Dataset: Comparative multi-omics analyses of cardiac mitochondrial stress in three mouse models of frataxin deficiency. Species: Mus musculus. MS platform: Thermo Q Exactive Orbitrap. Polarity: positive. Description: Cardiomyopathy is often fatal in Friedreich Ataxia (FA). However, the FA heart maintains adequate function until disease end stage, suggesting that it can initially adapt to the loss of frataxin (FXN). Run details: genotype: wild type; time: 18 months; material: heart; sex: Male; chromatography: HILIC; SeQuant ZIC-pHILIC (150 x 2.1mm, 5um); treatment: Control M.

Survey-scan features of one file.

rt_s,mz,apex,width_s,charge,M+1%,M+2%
708,289.052,2.1e5,13,1,18,16
708,327.011,1.8e5,13,-,-,-
708,156.027,1.7e5,10,-,-,-
708,232.140,1.6e5,16,-,-,-
708,311.034,1.4e5,11,-,-,-
708,522.203,1.3e5,21,1,25,-
708,438.067,1.3e5,10,-,-,-
708,254.045,1.2e5,15,-,-,-
708,422.089,9.9e4,10,-,-,-
708,328.075,9.2e4,10,-,-,-
708,638.214,8.5e4,9,-,-,-
708,291.040,7.2e4,13,-,-,-
708,323.145,6.4e4,19,-,-,-
708,247.129,5.9e4,10,-,-,-
708,446.060,5.1e4,11,-,-,-
708,557.116,4.7e4,8,-,-,-
708,259.059,4.3e4,11,-,-,-
708,164.092,3.8e4,162,-,-,-
709,305.146,1.1e5,15,-,-,-
709,333.028,9.2e4,10,-,-,-
709,204.134,8.3e4,13,-,-,-
709,271.046,7.1e4,10,-,-,-
709,256.093,5.7e4,14,-,-,-
709,314.075,5.2e4,9,-,-,-
709,332.157,3.8e4,9,-,-,-
709,213.018,3.6e4,11,-,-,-
711,234.077,3.9e5,30,1,8,-
711,151.087,2.1e5,24,-,-,-
711,250.051,1.1e5,30,-,-,-
711,199.044,7.7e4,10,-,-,-
711,218.125,4.6e4,11,-,-,-
711,190.071,3.6e4,11,-,-,-
711,132.082,3.5e4,16,-,-,-
712,318.202,2.3e5,11,1,19,-
712,169.058,9.9e4,14,-,-,-
712,112.087,7.4e4,33,-,-,-
712,332.095,6.4e4,9,-,-,-
712,270.148,4.2e4,14,-,-,-
712,324.046,3.9e4,8,-,-,-
712,290.085,3.8e4,8,-,-,-
712,269.026,3.4e4,10,-,-,-
712,227.031,3.1e4,8,-,-,-
712,165.102,3.1e4,15,-,-,-
713,190.119,1.3e5,14,-,-,-
713,319.161,3.7e4,5,-,-,-
713,173.092,3.6e4,30,-,-,-
714,144.102,2.0e5,10,-,-,-
714,184.090,1.7e5,50,-,-,-
714,204.087,9.9e4,18,-,-,-
714,344.006,7.9e4,5,-,-,-
714,326.101,7.1e4,13,-,-,-
714,333.169,7.0e4,20,-,-,-
714,291.702,4.4e4,39,-,-,-
714,222.005,3.4e4,5,-,-,-
714,275.053,3.1e4,8,-,-,-
716,216.985,2.7e5,8,-,-,-
716,284.086,7.7e4,11,-,-,-
716,262.140,6.7e4,33,-,-,-
716,290.146,6.1e4,14,-,-,-
716,443.059,5.0e4,6,-,-,-
716,122.078,3.2e4,16,-,-,-
717,205.082,3.2e5,19,-,-,-
717,470.144,1.3e5,19,-,-,-
717,280.103,7.7e4,21,-,-,-
717,250.067,5.9e4,16,-,-,-
717,153.077,3.7e4,361,-,-,-
718,306.058,4.0e5,9,-,-,-
718,292.103,3.1e5,10,1,14,-
718,542.067,4.7e4,10,-,-,-
718,307.097,4.5e4,25,-,-,-
718,282.035,4.4e4,7,-,-,-
718,275.135,4.3e4,16,-,-,-
718,178.086,3.8e4,15,-,-,-
718,358.004,3.6e4,6,-,-,-
718,480.105,3.4e4,9,-,-,-
718,406.091,3.1e4,14,-,-,-
719,388.998,1.9e5,15,-,-,-
719,276.155,1.8e5,16,-,-,-
719,561.013,1.5e5,14,-,-,-
719,554.996,1.3e5,14,-,-,-
719,320.074,1.2e5,14,-,-,-
719,470.048,1.0e5,16,-,-,-
719,298.036,7.2e4,16,-,-,-
719,530.018,6.8e4,11,-,-,-
719,247.140,6.8e4,15,-,-,-
719,232.037,6.1e4,24,-,-,-
719,421.077,6.0e4,12,-,-,-
719,356.087,5.9e4,12,-,-,-
719,252.073,5.0e4,7,-,-,-
719,376.145,4.2e4,14,-,-,-
721,336.022,3.4e5,14,-,-,-
721,219.134,2.6e5,15,-,-,-
721,260.053,2.6e5,12,-,-,-
721,508.037,2.2e5,12,-,-,-
721,539.033,1.6e5,12,-,-,-
721,194.102,1.1e5,40,-,-,-
721,382.981,1.1e5,16,-,-,-
721,335.135,1.0e5,16,-,-,-
721,727.009,7.4e4,11,-,-,-
721,302.064,6.7e4,15,-,-,-
721,187.108,5.9e4,358,-,-,-
721,680.049,5.5e4,10,-,-,-
721,711.035,5.4e4,10,-,-,-
721,186.087,5.2e4,69,-,-,-
721,350.075,3.7e4,11,-,-,-
721,188.092,3.3e4,12,-,-,-
721,184.065,3.1e4,6,-,-,-
722,164.008,1.9e5,14,-,-,-
722,293.021,1.1e5,17,-,-,-
722,467.127,8.5e4,11,-,-,-
722,390.962,7.5e4,10,-,-,-
722,277.139,7.0e4,11,-,-,-
722,689.062,6.4e4,9,-,-,-
722,210.977,6.0e4,11,-,-,-
722,319.125,5.9e4,11,-,-,-
722,251.994,5.6e4,16,-,-,-
722,333.087,5.1e4,11,-,-,-
722,477.041,5.0e4,11,-,-,-
722,425.022,4.7e4,11,-,-,-
722,353.020,4.6e4,12,-,-,-
722,696.015,4.4e4,7,-,-,-
722,524.000,3.9e4,10,-,-,-
722,182.093,3.7e4,26,-,-,-
722,248.053,3.5e4,7,-,-,-
722,197.092,3.1e4,15,-,-,-
723,218.079,3.6e5,11,-,-,-
723,255.065,1.7e5,15,-,-,-
723,116.011,1.3e5,12,-,-,-
723,205.035,9.7e4,16,-,-,-
723,250.998,8.4e4,14,-,-,-
723,509.999,8.0e4,11,-,-,-
723,181.037,7.0e4,11,-,-,-
723,368.992,4.5e4,12,-,-,-
723,356.155,4.4e4,10,-,-,-
723,231.026,4.1e4,12,-,-,-
723,368.980,4.0e4,9,-,-,-
723,539.014,4.0e4,9,-,-,-
723,186.113,3.8e4,350,-,-,-
723,353.114,3.7e4,12,-,-,-
723,91.058,3.3e4,11,-,-,-
723,147.092,3.0e4,19,-,-,-
724,486.054,2.9e5,11,-,-,-
724,517.049,2.5e5,11,-,-,-
724,247.093,1.8e5,14,-,-,-
724,220.082,1.4e5,14,-,-,-
724,455.059,1.3e5,11,-,-,-
724,257.000,1.2e5,17,-,-,-
724,327.024,9.9e4,11,-,-,-
724,155.010,9.3e4,14,-,-,-
724,327.045,8.4e4,10,-,-,-
724,658.068,7.0e4,10,-,-,-
724,284.054,5.9e4,15,-,-,-
724,296.038,5.8e4,17,-,-,-
724,713.020,5.7e4,10,-,-,-
724,176.067,5.5e4,11,-,-,-
724,312.016,4.9e4,19,-,-,-
724,220.118,4.6e4,159,-,-,-
724,277.043,4.5e4,16,-,-,-
724,156.066,4.2e4,39,-,-,-
724,324.129,4.0e4,12,-,-,-
724,170.081,3.4e4,21,-,-,-
724,191.111,3.0e4,33,-,-,-
726,235.092,2.7e5,12,-,-,-
726,173.015,1.1e5,9,-,-,-
726,276.084,7.4e4,14,-,-,-
726,508.171,6.4e4,12,-,-,-
726,187.071,5.6e4,10,-,-,-
726,142.022,4.3e4,6,-,-,-
726,165.102,3.6e4,326,-,-,-
726,701.098,3.2e4,5,-,-,-
726,685.204,3.1e4,16,-,-,-
727,191.066,3.1e5,14,-,-,-
727,253.008,1.1e5,14,-,-,-
727,591.147,6.3e4,7,-,-,-
727,267.024,6.2e4,10,-,-,-
727,472.110,5.9e4,10,-,-,-
727,386.061,5.4e4,9,-,-,-
727,381.100,4.3e4,17,-,-,-
727,215.051,4.0e4,9,-,-,-
727,627.073,3.8e4,9,-,-,-
728,450.128,4.2e5,14,1,18,-
728,467.154,8.4e4,14,-,-,-
728,292.114,8.2e4,11,-,-,-
728,89.071,6.8e4,359,-,-,-
728,191.010,5.7e4,12,-,-,-
728,622.142,4.4e4,10,-,-,-
728,344.144,4.3e4,10,-,-,-
728,519.039,4.2e4,5,-,-,-
728,166.052,4.1e4,30,-,-,-
728,337.041,4.0e4,5,-,-,-
728,274.103,3.8e4,11,-,-,-
728,582.061,3.3e4,5,-,-,-
729,497.057,1.5e5,9,-,-,-
729,176.055,1.2e5,16,-,-,-
731,406.039,2.9e5,8,-,-,-
731,315.059,1.6e5,13,-,-,-
731,223.075,9.2e4,13,-,-,-
731,184.028,6.9e4,14,-,-,-
731,339.070,6.7e4,13,-,-,-
731,293.098,6.0e4,14,-,-,-
